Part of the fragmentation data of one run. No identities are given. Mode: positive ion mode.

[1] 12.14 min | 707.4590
#Product m/z	rel. int.
86.9140	491
217.1005	455
287.1284	800
445.6877	455
449.9761	636
592.4828	509
663.4393	618
663.7219	1000
672.9531	564
689.9266	891

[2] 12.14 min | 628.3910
#Product m/z	rel. int.
89.0560	507
124.0782	452
137.0780	493
263.1865	1000
294.2085	425
429.0892	575
439.8180	411
448.2103	343
566.1470	343
610.3275	329

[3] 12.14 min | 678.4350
#Product m/z	rel. int.
117.0905	741
146.9997	630
186.1341	852
253.0522	481
287.9886	907
491.2604	667
547.9490	593
552.3529	648
628.4076	1000
650.4185	822

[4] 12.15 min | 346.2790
#Product m/z	rel. int.
91.0541	1000
95.0792	189
111.1173	245
161.0408	203
163.1177	217
189.0812	189
246.1326	210
273.1227	329
303.1827	902
330.2415	357

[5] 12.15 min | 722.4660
#Product m/z	rel. int.
295.2243	615
371.3128	292
385.7230	260
478.3656	396
582.2818	1000
650.4157	458
650.9101	281
662.9786	615
704.8986	385
716.3884	448

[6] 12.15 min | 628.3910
#Product m/z	rel. int.
133.0833	1000
213.1230	844
588.4205	667

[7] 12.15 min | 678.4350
#Product m/z	rel. int.
95.0893	517
102.0554	934
367.2025	667
520.4450	834
557.9606	517
611.3057	1000
622.9861	600
632.7479	751
633.4067	650
650.9178	984

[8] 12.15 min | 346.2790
#Product m/z	rel. int.
91.0546	1000
137.0177	166
181.0736	337
198.0896	177
203.1905	217
205.0863	166
216.9950	171
296.0313	246
330.2261	314
330.2474	383

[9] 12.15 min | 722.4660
#Product m/z	rel. int.
162.1093	302
171.1175	465
221.8772	302
253.8312	1000
425.1266	302
457.1171	384
549.3295	384
600.8892	721
625.4135	535
678.3708	291

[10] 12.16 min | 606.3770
#Product m/z	rel. int.
123.9357	604
175.9538	521
179.0806	1000
431.2263	687
479.3766	938
493.2047	562
525.2213	979

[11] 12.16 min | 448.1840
#Product m/z	rel. int.
133.1063	37
245.0852	46
350.3036	101
351.3063	55
367.1844	122
369.2979	1000
407.2404	46
407.2560	59
408.2286	61
448.1840	49

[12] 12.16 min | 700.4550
#Product m/z	rel. int.
157.1315	18
281.3076	35
378.1858	28
410.8655	19
460.2253	23
473.2470	19
495.9518	29
521.8742	21
576.4328	21
700.4593	1000

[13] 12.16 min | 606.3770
#Product m/z	rel. int.
146.1031	925
477.3494	1000
536.3334	850
569.0330	900

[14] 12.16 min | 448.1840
#Product m/z	rel. int.
207.0339	46
238.1119	33
266.2178	106
316.1565	54
344.1393	37
349.3015	37
350.3126	76
369.2985	1000
407.2696	36
420.3137	34

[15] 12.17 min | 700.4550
#Product m/z	rel. int.
243.0717	255
263.1632	1000
263.1839	245
404.4558	245
449.3438	415
485.8547	255
587.3401	245
628.4260	277
660.0756	298
668.3707	351

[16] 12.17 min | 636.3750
#Product m/z	rel. int.
170.0694	283
191.0076	274
258.9260	230
403.2225	1000
491.3407	239
503.3195	372
590.1384	212
606.3822	212
608.3760	257
618.3513	230

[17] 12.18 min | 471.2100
#Product m/z	rel. int.
98.0776	410
187.1139	623
275.1073	393
279.2415	541
353.3493	492
361.0920	410
386.1606	508
430.2846	639
430.3378	475
431.2411	1000

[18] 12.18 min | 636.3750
#Product m/z	rel. int.
133.0836	686
348.1708	1000
408.1856	1000
525.2817	686
547.0013	772
548.2657	772
554.9579	657
554.9802	600
607.8934	714
608.3823	686

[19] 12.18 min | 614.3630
#Product m/z	rel. int.
133.0886	479
240.0073	384
304.2661	890
313.3147	1000
380.7104	384
414.1799	384
415.2495	507
514.2833	384
518.3231	411
584.8912	479

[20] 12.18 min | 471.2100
#Product m/z	rel. int.
109.0999	635
142.9413	1000
245.1374	481
247.0983	596
331.1673	808
346.1507	769
392.2930	981
415.2393	654
431.2533	808
454.3841	962

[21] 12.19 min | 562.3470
#Product m/z	rel. int.
108.0907	836
117.0926	592
175.1270	632
177.1246	959
353.0793	836
439.7493	1000
455.7608	857
475.2775	592

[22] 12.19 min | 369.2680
#Product m/z	rel. int.
170.0024	800
173.0750	509
215.0637	509
221.0729	491
241.1065	1000
251.1377	781
260.1182	491
265.1884	717
298.0882	600
351.1292	527

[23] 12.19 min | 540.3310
#Product m/z	rel. int.
133.0838	622
221.1397	622
321.0629	622
340.1920	823
343.2390	578
356.2170	1000
442.2617	622
458.1563	1000
494.2574	622
516.4796	823

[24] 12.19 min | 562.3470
#Product m/z	rel. int.
59.0494	905
157.1246	981
344.6837	1000
346.2067	905

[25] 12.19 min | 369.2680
#Product m/z	rel. int.
83.0886	1000
181.1090	909
183.1289	561
186.1022	742
199.9911	364
205.0623	364
249.1420	364
267.1215	758
352.2493	576
353.2316	430

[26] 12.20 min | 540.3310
#Product m/z	rel. int.
133.0826	235
201.1259	229
327.2130	341
356.2113	1000
358.2065	335
397.2066	323
397.2202	235
398.2206	365
442.2589	388
459.1693	276

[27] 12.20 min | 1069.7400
#Product m/z	rel. int.
368.4198	27
549.7038	34
722.4435	29
754.5765	33
793.5151	34
943.1127	44
970.6024	33
984.9233	36
1037.2979	27
1069.7415	1000

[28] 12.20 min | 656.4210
#Product m/z	rel. int.
206.0240	479
223.0971	534
271.1549	356
312.3010	329
364.6683	329
432.9209	329
503.5550	329
535.3005	329
582.3956	1000
615.4220	603

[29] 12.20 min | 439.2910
#Product m/z	rel. int.
330.3062	303
353.3280	250
398.2035	449
398.2168	417
398.2628	218
399.2010	1000
399.2210	420
399.2667	686
399.2821	283
399.3460	420

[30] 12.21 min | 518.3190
#Product m/z	rel. int.
209.1088	807
225.0094	903
286.9350	967
324.2773	774
338.2614	839
372.8432	774
376.1700	1000
404.2535	903
461.2886	742
480.0307	774

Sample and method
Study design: Root exudates of about 19 cover crop species were profiled by untapped LC-MS/MS in data-dependent acquisition mode. Each species has about three replicates, alongside pooled QC and blank samples. The design supports comparing exudate profiles between species.
Run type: blank
Title: CoverCrop RootExudates LCMS/MS DDA
